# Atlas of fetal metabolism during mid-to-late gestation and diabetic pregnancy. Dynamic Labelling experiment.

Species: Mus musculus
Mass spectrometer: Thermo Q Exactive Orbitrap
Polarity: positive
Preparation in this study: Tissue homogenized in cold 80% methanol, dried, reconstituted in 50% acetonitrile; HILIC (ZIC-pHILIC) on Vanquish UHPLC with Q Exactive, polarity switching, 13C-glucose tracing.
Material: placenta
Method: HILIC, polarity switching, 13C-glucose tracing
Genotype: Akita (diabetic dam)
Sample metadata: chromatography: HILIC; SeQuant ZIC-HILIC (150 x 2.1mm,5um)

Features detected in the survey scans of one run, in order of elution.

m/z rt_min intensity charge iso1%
133.0856 15.34 3.5e3 - -
202.1067 15.34 2.1e3 - -
316.1868 15.45 4.9e3 - -
212.1146 15.45 3.6e3 - -
294.2050 15.45 2.8e3 - -
376.9355 15.45 2.3e3 - -
151.0749 15.45 2.3e3 - -
544.8036 15.51 2.6e3 - -
444.8451 15.56 4.7e3 - -
126.0542 15.56 3.5e3 - -
299.2568 15.62 2.7e3 - -
184.8883 15.62 2.4e3 - -
224.1270 15.62 2.3e3 - -
112.1081 15.67 6.9e3 - -
252.1432 15.73 2.8e3 - -
234.0640 15.73 2.6e3 - -
85.0651 15.73 2.6e3 - -
255.2306 15.73 2.4e3 - -
406.2206 15.73 2.1e3 - -
129.9566 15.79 2.7e3 - -
99.0805 15.79 2.6e3 - -
228.0056 15.79 2.4e3 - -
103.0867 15.79 2.3e3 - -
110.0965 15.84 3.2e3 - -
300.9274 15.84 3.1e3 - -
213.1839 15.84 2.6e3 - -
663.9641 15.89 2.8e3 - -
352.9358 15.89 2.3e3 - -
418.8911 15.95 3.2e3 - -
73.0652 15.95 3.1e3 - -
199.1433 15.95 2.5e3 - -
119.0394 16.01 4.2e4 - -
388.1879 16.01 3.5e3 - -
394.8752 16.01 2.9e3 - -
177.1017 16.06 2.2e4 1 14
253.1786 16.06 2.6e3 - -
138.0909 16.06 2.5e3 - -
432.8857 16.06 2.1e3 - -
152.0701 16.12 2.5e3 - -
181.0855 16.12 2.2e3 - -
126.0546 16.17 3.8e3 - -
171.1006 16.17 3.2e3 - -
187.0961 16.17 2.5e3 - -
212.0606 16.23 3.4e3 - -
111.0917 16.23 2.6e3 - -
329.9540 16.23 2.2e3 - -
87.0443 16.28 3.3e3 - -
170.0805 16.28 2.3e3 - -
197.1165 16.28 2.2e3 - -
83.0858 16.34 3.6e3 - -
186.1847 16.34 2.7e3 - -
652.8384 16.34 2.6e3 - -
198.1231 16.34 2.5e3 - -
320.2166 16.39 5.5e3 - -
212.0805 16.45 1.2e4 - -
115.9640 16.45 2.4e3 - -
199.1433 16.45 2.3e3 - -
98.9843 16.50 2.7e3 - -
97.0762 16.50 2.1e3 - -
542.8128 16.56 4.3e3 - -
332.1838 16.56 2.7e3 - -
166.0858 16.56 2.7e3 - -
264.1582 16.56 2.7e3 - -
159.0647 16.56 2.4e3 - -
120.0555 16.61 3.0e3 - -
151.0861 16.61 2.7e3 - -
252.1432 16.61 2.5e3 - -
209.1533 16.61 2.3e3 - -
314.1778 16.67 3.1e3 - -
476.8352 16.67 2.7e3 - -
620.7893 16.67 2.7e3 - -
392.2856 16.67 2.2e3 - -
303.9019 16.73 2.3e3 - -
123.0551 16.78 2.6e4 - -
133.0855 16.78 3.0e3 - -
101.0791 16.78 2.8e3 - -
188.0913 16.78 2.4e3 - -
255.0964 16.84 1.0e4 - -
209.0681 16.90 1.7e4 - -
112.1080 16.90 5.2e3 - -
172.1690 16.90 3.7e3 - -
137.0245 16.90 3.0e3 - -
165.0905 16.90 2.9e3 - -
294.9172 16.90 2.8e3 - -
171.1006 16.95 2.9e3 - -
179.1060 16.95 2.9e3 - -
202.9329 16.95 2.4e3 - -
259.9634 16.95 2.3e3 - -
262.1426 17.00 2.8e3 - -
138.0658 17.00 2.7e3 - -
152.0701 17.00 2.7e3 - -
354.9082 17.06 2.6e3 - -
468.8523 17.12 3.0e3 - -
105.0699 17.12 2.8e3 - -
391.9587 17.12 2.8e3 - -
354.2086 17.12 2.5e3 - -
224.1268 17.12 2.4e3 - -
137.0592 17.12 2.3e3 - -
360.9008 17.12 2.2e3 - -
462.1446 17.17 9.1e3 - -
240.9174 17.17 2.2e3 - -
119.0394 17.23 6.2e4 - -
102.0131 17.23 6.0e4 - -
280.9823 17.23 7.8e3 - -
258.1090 17.23 7.1e3 - -
421.1714 17.23 3.9e3 - -
198.1231 17.23 3.6e3 - -
153.1018 17.23 3.5e3 - -
87.0443 17.23 3.3e3 - -
227.1999 17.23 3.3e3 - -
652.8391 17.23 2.7e3 - -
275.9224 17.23 2.6e3 - -
544.8042 17.23 2.5e3 - -
476.8502 17.23 2.1e3 - -
132.0764 17.28 3.3e4 - -
119.0895 17.28 2.7e4 - -
204.1223 17.28 1.5e4 - -
313.9324 17.28 2.7e3 - -
111.0917 17.28 2.5e3 - -
352.9360 17.34 3.5e3 - -
168.1014 17.34 2.5e3 - -
103.0866 17.34 2.5e3 - -
238.1790 17.39 3.5e3 - -
160.9009 17.39 2.7e3 - -
299.2567 17.39 2.4e3 - -
200.1276 17.39 2.4e3 - -
663.9643 17.50 3.0e3 - -
209.1533 17.50 2.9e3 - -
368.8935 17.50 2.9e3 - -
156.1095 17.50 2.6e3 - -
253.1786 17.50 2.3e3 - -
445.1179 17.56 4.8e3 - -
271.2254 17.56 2.6e3 - -
193.0942 17.61 6.4e4 - -
140.1066 17.61 3.2e3 - -
120.0554 17.61 2.7e3 - -
498.8463 17.67 3.5e3 - -
212.0605 17.67 3.3e3 - -
332.1838 17.67 3.1e3 - -
299.9555 17.67 2.7e3 - -
166.0857 17.67 2.6e3 - -
294.9172 17.67 2.6e3 - -
186.1847 17.67 2.4e3 - -
199.0957 17.72 2.6e3 - -
215.0155 17.72 2.4e3 - -
316.9115 17.72 2.3e3 - -
191.1635 17.78 2.7e3 - -
291.1688 17.78 2.1e3 - -
212.1111 17.83 6.9e3 - -
212.0709 17.83 3.2e3 - -
158.0960 17.83 3.1e3 - -
187.0960 17.83 2.8e3 - -
146.9251 17.83 2.5e3 - -
434.8686 17.83 2.2e3 - -
126.0546 17.89 3.5e3 - -
171.1200 17.89 2.9e3 - -
212.1636 17.89 2.5e3 - -
129.1271 17.94 2.9e3 - -
194.1363 17.94 2.5e3 - -
113.0960 17.94 2.5e3 - -
96.0446 18.00 3.1e3 - -
151.0861 18.00 3.0e3 - -
353.9327 18.05 2.9e3 - -
102.0131 18.11 6.8e4 - -
314.1778 18.11 3.2e3 - -
155.0810 18.11 2.9e3 - -
471.8812 18.11 2.7e3 - -
300.8838 18.11 2.7e3 - -
391.9589 18.11 2.5e3 - -
169.0968 18.11 2.3e3 - -
393.9043 18.11 2.2e3 - -
175.9971 18.11 2.2e3 - -
133.0856 18.16 2.9e3 - -
144.0362 18.16 2.9e3 - -
213.1839 18.16 2.8e3 - -
119.0394 18.22 7.7e4 - -
171.1007 18.22 4.1e3 - -
108.0444 18.22 3.1e3 - -
215.0760 18.22 2.8e3 - -
404.8567 18.22 2.4e3 - -
240.9176 18.22 2.0e3 - -
141.1018 18.27 3.7e3 - -
244.9444 18.27 3.7e3 - -
691.7914 18.27 3.3e3 - -
234.0640 18.27 3.3e3 - -
240.1698 18.27 3.1e3 - -
316.9115 18.27 2.4e3 - -
388.2524 18.27 2.2e3 - -
537.1631 18.33 3.0e3 - -
138.0909 18.33 2.9e3 - -
149.0956 18.33 2.6e3 - -
183.1375 18.38 3.5e3 - -
222.9625 18.38 2.7e3 - -
161.0496 18.44 4.3e3 - -
209.1532 18.44 2.9e3 - -
249.1842 18.44 2.7e3 - -
193.1580 18.49 3.6e3 - -
85.0651 18.49 2.6e3 - -
271.2255 18.49 2.5e3 - -
194.1363 18.49 2.4e3 - -
